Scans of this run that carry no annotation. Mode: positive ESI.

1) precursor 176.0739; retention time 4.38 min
STRONG (>10%) at m/z 130.063	103.051	102.043.
WEAK (<10%) at m/z 104.056	131.063	158.061	105.048	133.068	159.053	128.035	106.061	129.050	107.047	147.082.

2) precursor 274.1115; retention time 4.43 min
STRONG (>10%) at m/z 130.061	110.057	115.055	107.048	120.044	117.058	103.049	258.098	105.060.
WEAK (<10%) at m/z 143.079	256.128	96.042	144.063	109.082.

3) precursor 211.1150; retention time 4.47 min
STRONG (>10%) at m/z 122.084	115.048	140.042	125.064	100.075	114.059	107.065	134.058	95.046	113.057	96.039	109.068	105.057	149.107.

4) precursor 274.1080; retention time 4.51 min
STRONG (>10%) at m/z 130.063	143.072	103.055	272.156	131.071	107.049	158.059	256.107	152.074	170.063	123.075	117.058	115.072	96.046.

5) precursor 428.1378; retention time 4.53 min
STRONG (>10%) at m/z 296.101	123.075	278.085	274.107.
WEAK (<10%) at m/z 411.163	279.096	293.082	110.052	297.103	426.219	141.108	280.088	138.086	153.046.

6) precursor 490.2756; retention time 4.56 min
STRONG (>10%) at m/z 490.274	277.110	118.088	264.114	456.132.
WEAK (<10%) at m/z 107.061	326.117	137.072	457.139	101.021	124.071	98.089	277.204	308.085.

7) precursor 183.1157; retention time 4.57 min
STRONG (>10%) at m/z 123.089	107.063	121.080	99.009	96.078	165.101	110.080	122.069	138.095	97.963	104.047	136.075	98.020	105.048.

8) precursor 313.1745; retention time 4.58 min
STRONG (>10%) at m/z 313.170	311.152	295.158.
WEAK (<10%) at m/z 297.131	107.047	130.065	296.124	123.080	114.069	105.041	106.061	109.062	152.060	96.041.

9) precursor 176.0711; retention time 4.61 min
STRONG (>10%) at m/z 130.064	103.051	102.042	131.066	158.055.
WEAK (<10%) at m/z 128.050	121.077	104.053	105.055	136.044	129.056	133.066	93.051	106.054.

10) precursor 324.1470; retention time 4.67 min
STRONG (>10%) at m/z 324.145	130.063	110.072	122.074.
WEAK (<10%) at m/z 307.134	296.146	117.059	261.088	308.147	322.154	103.055	109.052	263.150	297.146.

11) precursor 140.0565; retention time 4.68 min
STRONG (>10%) at m/z 121.078	108.062	109.072	111.086	95.052	107.048	110.073	105.040	94.058	121.837.

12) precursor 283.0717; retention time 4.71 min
STRONG (>10%) at m/z 130.063	123.078	122.072	158.058	265.058	115.056.
WEAK (<10%) at m/z 159.073	131.066	117.055	103.055	118.060	160.084	124.072	143.063.

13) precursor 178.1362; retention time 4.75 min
STRONG (>10%) at m/z 178.135	130.064	103.051	121.073	108.075	131.073	104.054	109.081	120.076	135.086	105.054	133.075	129.053	106.066.

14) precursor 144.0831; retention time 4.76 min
STRONG (>10%) at m/z 112.021	113.024	114.028	97.999	102.044	117.074	128.053	91.030.
WEAK (<10%) at m/z 96.997.

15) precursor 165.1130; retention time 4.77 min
STRONG (>10%) at m/z 105.067	103.051	133.070	110.064	118.066	109.048	119.899	151.028	108.041.
WEAK (<10%) at m/z 146.062	121.078	117.059	149.112	130.058.

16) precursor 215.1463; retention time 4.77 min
STRONG (>10%) at m/z 110.063	107.054	113.098	97.040	108.073	95.074	101.067	114.079	116.050	111.086	102.041	104.056	118.060	129.034.

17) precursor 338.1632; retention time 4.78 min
STRONG (>10%) at m/z 106.061	336.167	110.073	299.077	135.091	294.096	321.152	96.073	114.070	302.104	108.067	267.123	287.077	136.071.

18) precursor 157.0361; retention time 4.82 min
STRONG (>10%) at m/z 130.067	102.043	103.051	94.036	110.053	131.064.
WEAK (<10%) at m/z 140.010	137.991	112.144	129.153	129.953.

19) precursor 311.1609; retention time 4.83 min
STRONG (>10%) at m/z 267.175	294.119	283.166	137.093	130.068	134.086	309.133	136.063	293.143	107.068	292.129	280.133	266.078	265.140.

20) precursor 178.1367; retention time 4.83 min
STRONG (>10%) at m/z 178.136	130.062	109.076	103.052	108.079	131.067	121.070	106.061	133.074	107.065	135.091	104.049	97.070	94.059.

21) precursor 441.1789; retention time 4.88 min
STRONG (>10%) at m/z 309.143	441.177	291.133	147.090	310.123	311.142	439.180.
WEAK (<10%) at m/z 423.130	280.092	123.048	253.081	274.124	118.077	260.087.

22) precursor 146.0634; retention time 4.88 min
STRONG (>10%) at m/z 144.070	113.029	115.033	128.049	114.034	112.021	120.851	91.046.

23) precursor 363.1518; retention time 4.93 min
STRONG (>10%) at m/z 363.155	361.145.
WEAK (<10%) at m/z 302.091	347.175	263.116	317.173	103.056	344.124	95.053	158.066	193.058	282.119	112.116	110.078.

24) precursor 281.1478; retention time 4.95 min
STRONG (>10%) at m/z 130.064	281.145	115.054	117.052	105.065	103.050	132.071	160.073.
WEAK (<10%) at m/z 123.076	118.069	131.065	147.102	143.074	91.049.

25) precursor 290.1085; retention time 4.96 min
STRONG (>10%) at m/z 272.091	130.063	123.080	100.072	122.066	115.083	143.088	94.038	216.940	274.164	288.143	158.093	180.018	107.104.

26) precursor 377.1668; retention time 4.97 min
STRONG (>10%) at m/z 377.167.
WEAK (<10%) at m/z 359.172	375.159	343.146	360.162	258.072	123.071	272.134	97.070	358.104	217.133	269.146	169.051	357.214.

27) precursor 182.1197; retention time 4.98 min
STRONG (>10%) at m/z 121.070	122.064	106.056	107.062	136.104	133.069	130.058	125.071	119.046	104.046	91.043	123.064	109.057	118.046.

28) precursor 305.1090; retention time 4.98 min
STRONG (>10%) at m/z 277.113	143.074	130.069	109.075	95.051	288.108	160.055	270.109	286.131	112.032	122.061	150.113	260.070	123.081.

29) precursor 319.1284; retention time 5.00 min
STRONG (>10%) at m/z 319.130	301.110	130.067	317.126	302.120	300.101	110.055	105.034.
WEAK (<10%) at m/z 131.068	115.047	286.106	285.099	274.089	284.110.

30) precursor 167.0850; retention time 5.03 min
STRONG (>10%) at m/z 122.077	115.053	108.046	93.052	94.062	107.048	118.060	104.052	139.082	109.069	126.050	138.098	150.069	117.050.

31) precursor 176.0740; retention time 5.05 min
STRONG (>10%) at m/z 130.064	103.053	102.044	131.067	158.059.
WEAK (<10%) at m/z 104.052	128.049	105.062	129.053	120.073	148.076	159.074	132.070	176.075.

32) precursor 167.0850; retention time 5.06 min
STRONG (>10%) at m/z 107.057	122.073	95.057	123.048	105.044	123.098	88.022	138.074	126.080	115.049	93.054	94.061	139.087	134.053.

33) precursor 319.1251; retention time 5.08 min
STRONG (>10%) at m/z 319.128	301.114	130.062	300.102.
WEAK (<10%) at m/z 317.123	265.102	302.107	158.058	132.079	275.106	134.057	104.044	303.142	304.169.

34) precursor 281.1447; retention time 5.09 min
STRONG (>10%) at m/z 281.148	130.065.
WEAK (<10%) at m/z 147.087	123.077	264.066	158.061	146.074	108.038	279.135	124.027	262.061	105.060	103.057	137.019.

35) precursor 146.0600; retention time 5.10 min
STRONG (>10%) at m/z 146.057	117.056	104.052	91.049	89.031.
WEAK (<10%) at m/z 112.023	118.071	144.073	129.050	119.048	92.057	130.066	128.043	131.057.

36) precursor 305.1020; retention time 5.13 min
STRONG (>10%) at m/z 277.112	123.080	278.103	110.067	272.094	122.067	289.116	288.094	112.023	130.057	113.030	303.134	107.064	271.079.

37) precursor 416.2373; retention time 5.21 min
STRONG (>10%) at m/z 416.234.
WEAK (<10%) at m/z 110.056	154.092	130.063	399.140	275.115	271.151	107.051	100.092	101.070	149.038	336.104	99.087	266.174.

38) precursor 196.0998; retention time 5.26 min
STRONG (>10%) at m/z 122.061	110.055	95.031	117.053	103.057	106.059.
WEAK (<10%) at m/z 121.046	108.071	132.071	133.052	134.066	116.044	120.056	119.063.

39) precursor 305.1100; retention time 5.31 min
STRONG (>10%) at m/z 277.111	123.075	278.110	279.100.
WEAK (<10%) at m/z 111.023	122.064	288.120	260.100	144.059	287.148	96.040	137.097	272.091	286.140.

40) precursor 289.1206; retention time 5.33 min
STRONG (>10%) at m/z 287.150	289.118	272.106	146.060	91.050	271.115	273.105	103.049	130.060	117.054	104.040	105.053	133.074	128.046.

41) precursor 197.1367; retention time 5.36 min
STRONG (>10%) at m/z 122.062	115.054	95.062	137.072	112.029	102.068	110.058	123.063	106.070	120.078	164.088	147.069	107.062	129.061.

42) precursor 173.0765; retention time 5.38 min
STRONG (>10%) at m/z 103.048	130.064	129.052	102.041	112.020	95.058	128.045	157.070	132.062	104.047	91.054	93.068	141.062	115.027.

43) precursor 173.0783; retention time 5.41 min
STRONG (>10%) at m/z 102.043	129.053	130.061	103.047	112.020	101.033	115.049.
WEAK (<10%) at m/z 97.048	131.055	114.085	128.043	133.074	91.047	113.995.

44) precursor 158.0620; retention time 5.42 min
STRONG (>10%) at m/z 130.062	103.056	102.041	129.044	123.076	108.073	100.077	131.117	156.147	115.089	143.058	95.087	128.045	117.054.

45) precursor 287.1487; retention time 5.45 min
STRONG (>10%) at m/z 287.149.
WEAK (<10%) at m/z 271.108	103.049	130.062	122.069	131.064	93.072	94.056	133.079	272.111	268.125	259.109	121.089	112.109.

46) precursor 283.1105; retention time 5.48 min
STRONG (>10%) at m/z 130.063	281.122	267.104	131.063	158.058	159.063	233.196	155.074	266.133	105.093	119.069	264.072.
WEAK (<10%) at m/z 103.043	109.103.

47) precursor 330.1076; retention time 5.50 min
STRONG (>10%) at m/z 130.063	330.112	123.078	110.072	158.063	122.069	131.068.
WEAK (<10%) at m/z 268.116	103.052	124.079	328.144	96.056	139.098	108.048.

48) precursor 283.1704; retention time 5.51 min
STRONG (>10%) at m/z 130.065	267.081	281.125	133.079	264.101	112.034	268.079	108.051	131.068	137.103	149.064	99.043	143.071	159.101.

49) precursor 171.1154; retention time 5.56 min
STRONG (>10%) at m/z 95.057	114.088	112.019	91.052	102.044	98.002	115.047	130.088	131.062	97.057	98.091	90.039	104.049	99.098.

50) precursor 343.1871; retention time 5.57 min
STRONG (>10%) at m/z 343.182	109.073.
WEAK (<10%) at m/z 325.175	281.181	123.089	326.179	297.168	110.084	130.057	341.152	299.189	125.065	265.078	115.036.

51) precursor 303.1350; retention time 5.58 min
STRONG (>10%) at m/z 285.120	286.119	303.134.
WEAK (<10%) at m/z 115.050	130.065	261.123	301.124	277.115	107.057	123.078	260.111	268.104	267.102	262.121.

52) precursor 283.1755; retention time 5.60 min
STRONG (>10%) at m/z 281.102	130.063	263.088	131.056	264.102	265.087	121.059	120.082	133.103	96.044	118.059	268.127	266.185	139.138.

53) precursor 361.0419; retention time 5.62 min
STRONG (>10%) at m/z 333.049	359.161	335.051	117.058	317.152.
WEAK (<10%) at m/z 130.083	98.051	301.112	230.109	168.079	285.119	159.068	313.075	100.073.

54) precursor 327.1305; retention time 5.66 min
STRONG (>10%) at m/z 123.087	107.048	130.062	110.069	299.134	281.056	109.070	124.069	311.134	135.068	126.036	115.032	122.072	308.108.

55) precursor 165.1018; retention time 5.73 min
STRONG (>10%) at m/z 105.065	106.068	133.079	135.090	107.064	104.044	132.061	103.053	131.053	150.061	123.083	108.074	94.015.
WEAK (<10%) at m/z 95.069.

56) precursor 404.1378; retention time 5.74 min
STRONG (>10%) at m/z 385.186	288.089	270.072	402.154	386.181	333.048	123.073	110.057	271.057	368.134	176.090	389.150	361.037	122.060.

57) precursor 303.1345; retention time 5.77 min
STRONG (>10%) at m/z 285.121	303.136	286.123	123.075.
WEAK (<10%) at m/z 287.120	130.068	98.057	115.052	131.066	267.100	108.051	261.118	301.136	284.131.

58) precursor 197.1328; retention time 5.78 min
STRONG (>10%) at m/z 100.072	124.110	98.055	137.064	109.070	141.144	154.072	169.132	115.046	101.077	152.105.
WEAK (<10%) at m/z 108.076	155.071	107.049.

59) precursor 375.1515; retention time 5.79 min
STRONG (>10%) at m/z 283.107	375.154	284.107	373.171.
WEAK (<10%) at m/z 130.062	331.068	341.141	294.100	357.099	103.041	130.163	295.129	113.101	359.140.

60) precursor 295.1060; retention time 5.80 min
STRONG (>10%) at m/z 91.047	130.063	103.055	278.099	128.054	277.085	276.145	293.189	268.100	161.045	293.098	108.041	279.085	117.063.

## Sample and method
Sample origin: Bacteria (unidentified marine isolate)
Acquired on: micrOTOF-Q II
Sample: method: C18 reverse phase, ESI positive, micrOTOF-Q II; material: bacterial culture extract; insecticidal activity class: C; medium: A1 liquid medium; extract: ethyl acetate
Dataset: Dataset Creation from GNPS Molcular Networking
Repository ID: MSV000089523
